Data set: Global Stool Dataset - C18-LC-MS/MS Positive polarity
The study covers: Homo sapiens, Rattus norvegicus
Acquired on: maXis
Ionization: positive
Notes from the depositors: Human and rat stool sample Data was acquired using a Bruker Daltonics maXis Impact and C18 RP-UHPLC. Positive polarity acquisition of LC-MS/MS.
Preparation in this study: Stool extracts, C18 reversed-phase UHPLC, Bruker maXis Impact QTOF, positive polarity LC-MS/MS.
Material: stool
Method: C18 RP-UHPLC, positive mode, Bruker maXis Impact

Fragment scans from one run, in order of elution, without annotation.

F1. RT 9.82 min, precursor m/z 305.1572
- 94.061;9
- 108.078;10
- 109.081;15
- 113.064;15
- 115.962;11
- 135.079;9
- 167.076;8
- 174.132;11
- 178.139;10
- 179.104;8
- 188.074;8
- 188.999;10
- 191.099;8
- 191.143;10
- 199.099;9
- 201.127;11
- 225.114;9
- 230.890;11
- 236.128;11
- 239.122;10
- 248.143;9
- 249.118;8
- 265.171;12
- 277.109;8
- 290.137;9
- 303.136;11
- 303.283;8
- 305.155;100

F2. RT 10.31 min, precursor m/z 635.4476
- 130.064;9
- 191.101;9
- 202.898;10
- 231.014;9
- 247.202;10
- 255.074;10
- 265.245;9
- 284.126;11
- 284.816;13
- 297.213;12
- 299.125;12
- 301.109;9
- 307.020;9
- 323.139;9
- 344.993;9
- 357.159;9
- 367.159;9
- 368.100;9
- 445.983;11
- 457.553;15
- 488.048;9
- 507.054;9
- 509.309;11
- 563.364;11
- 633.140;11
- 633.379;23
- 633.414;25
- 635.440;100

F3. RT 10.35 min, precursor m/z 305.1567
- 110.093;11
- 136.068;12
- 137.090;10
- 144.089;14
- 145.074;10
- 146.043;10
- 148.049;11
- 165.121;13
- 171.096;12
- 182.088;14
- 203.029;10
- 209.890;13
- 210.098;10
- 211.119;13
- 219.017;10
- 224.074;10
- 230.066;11
- 230.188;11
- 234.085;11
- 247.013;11
- 247.091;14
- 261.111;15
- 261.165;14
- 265.116;10
- 272.197;10
- 289.145;13
- 302.093;12
- 305.156;100

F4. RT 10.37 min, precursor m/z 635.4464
- 181.952;6
- 184.886;6
- 184.943;7
- 190.138;7
- 190.904;6
- 191.897;5
- 198.866;6
- 204.079;8
- 231.014;5
- 232.082;6
- 239.993;7
- 252.193;5
- 273.228;7
- 293.894;9
- 296.107;7
- 297.076;6
- 297.127;5
- 344.292;5
- 363.250;8
- 417.179;6
- 425.730;5
- 432.108;6
- 465.330;7
- 481.251;6
- 509.305;9
- 597.542;5
- 633.441;8
- 635.447;100

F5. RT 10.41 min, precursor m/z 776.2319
- 184.884;9
- 223.063;48
- 224.068;10
- 225.043;9
- 239.093;11
- 267.000;14
- 267.995;9
- 268.994;13
- 281.050;30
- 283.048;9
- 285.010;33
- 297.083;15
- 298.088;10
- 299.064;50
- 300.059;21
- 301.054;10
- 341.016;18
- 343.004;9
- 355.070;100
- 356.069;38
- 357.065;26
- 359.031;40
- 360.029;10
- 371.102;41
- 372.099;10
- 415.035;16
- 429.087;33
- 430.092;12

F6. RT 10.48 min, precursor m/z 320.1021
- 109.073;9
- 109.104;13
- 119.083;17
- 125.073;9
- 134.101;12
- 138.056;10
- 143.069;10
- 145.047;10
- 154.064;11
- 160.114;9
- 161.112;9
- 162.090;10
- 170.091;14
- 174.121;9
- 176.143;32
- 184.052;15
- 186.053;9
- 194.078;10
- 202.134;10
- 226.133;10
- 240.125;17
- 248.011;11
- 252.115;100
- 252.180;10
- 253.117;24
- 254.113;55
- 294.143;10
- 318.152;14

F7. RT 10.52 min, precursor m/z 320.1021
- 93.067;8
- 98.962;10
- 108.054;8
- 126.071;9
- 137.123;8
- 143.114;9
- 144.086;8
- 148.051;9
- 150.961;11
- 156.057;10
- 160.071;9
- 163.061;9
- 163.806;11
- 175.033;7
- 176.143;45
- 177.156;10
- 184.049;8
- 209.085;8
- 223.129;11
- 246.071;8
- 252.115;100
- 253.117;24
- 254.110;24
- 259.033;9
- 264.191;13
- 292.114;9
- 302.183;9
- 303.044;8

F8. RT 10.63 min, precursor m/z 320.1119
- 94.078;14
- 116.053;9
- 119.088;8
- 131.086;11
- 134.099;14
- 143.062;9
- 146.100;8
- 160.119;29
- 162.130;9
- 167.074;8
- 169.084;13
- 176.147;27
- 177.147;8
- 181.105;9
- 199.102;8
- 207.060;9
- 207.112;11
- 210.081;12
- 212.089;8
- 215.035;11
- 241.126;9
- 249.106;11
- 252.121;100
- 253.124;26
- 254.122;32
- 261.138;8
- 302.178;10
- 320.115;11

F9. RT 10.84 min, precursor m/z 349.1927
- 108.083;10
- 119.064;18
- 120.049;10
- 122.061;7
- 132.066;7
- 158.095;8
- 161.086;12
- 164.062;8
- 175.095;7
- 178.981;11
- 183.101;6
- 195.103;12
- 250.196;11
- 260.931;7
- 265.111;9
- 265.178;7
- 275.165;10
- 289.106;9
- 290.158;10
- 290.209;7
- 294.151;7
- 301.300;7
- 302.143;8
- 305.136;9
- 329.224;8
- 347.178;13
- 347.359;7
- 349.193;100

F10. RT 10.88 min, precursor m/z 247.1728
- 83.064;8
- 96.084;7
- 106.065;6
- 107.064;13
- 110.081;9
- 117.072;6
- 124.090;100
- 125.099;7
- 136.058;6
- 146.100;10
- 148.090;37
- 149.074;6
- 149.090;16
- 149.108;6
- 151.126;6
- 165.119;12
- 174.084;6
- 174.107;9
- 175.106;6
- 188.092;6
- 189.117;10
- 193.104;6
- 197.109;6
- 204.107;6
- 207.131;6
- 222.835;9
- 228.160;7
- 230.166;6

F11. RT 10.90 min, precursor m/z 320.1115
- 107.970;13
- 119.078;15
- 134.104;19
- 146.101;17
- 159.107;11
- 160.116;11
- 176.149;47
- 177.151;18
- 181.099;12
- 188.090;16
- 190.105;17
- 191.096;12
- 194.081;11
- 197.078;11
- 197.126;17
- 198.081;12
- 202.160;13
- 203.099;14
- 207.160;12
- 209.113;13
- 234.104;11
- 252.122;100
- 253.128;31
- 254.116;22
- 263.168;11
- 304.157;15
- 318.118;14
- 318.230;11

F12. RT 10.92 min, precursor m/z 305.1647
- 80.950;9
- 108.083;14
- 109.074;7
- 113.063;11
- 120.082;8
- 121.075;7
- 123.063;9
- 148.084;9
- 163.116;8
- 166.124;9
- 169.089;8
- 172.119;8
- 174.092;7
- 175.095;7
- 181.118;10
- 185.075;8
- 195.068;8
- 198.121;12
- 206.131;9
- 210.072;7
- 244.154;8
- 248.127;9
- 262.140;8
- 271.025;10
- 287.138;8
- 302.233;8
- 303.149;22
- 305.165;100

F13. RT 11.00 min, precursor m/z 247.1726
- 83.063;6
- 107.063;18
- 109.080;4
- 119.981;3
- 122.074;3
- 124.091;100
- 124.130;3
- 125.093;15
- 147.106;3
- 148.089;34
- 149.096;10
- 150.091;4
- 162.104;3
- 162.996;3
- 163.104;4
- 164.118;4
- 164.995;4
- 165.117;13
- 166.000;3
- 171.094;5
- 172.989;3
- 186.100;3
- 189.117;6
- 203.141;5
- 212.116;3
- 218.158;3
- 218.200;3
- 245.030;3

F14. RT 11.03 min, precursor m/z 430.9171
- 90.978;40
- 108.993;6
- 131.063;5
- 148.108;5
- 148.937;5
- 158.967;100
- 159.976;5
- 160.962;5
- 161.026;9
- 162.054;5
- 172.116;5
- 184.890;5
- 186.099;6
- 204.137;5
- 212.128;6
- 226.105;5
- 226.841;6
- 226.954;59
- 229.012;6
- 242.961;5
- 268.066;6
- 296.124;5
- 313.195;6
- 348.170;5
- 371.090;7
- 413.925;9
- 427.233;6
- 429.179;5
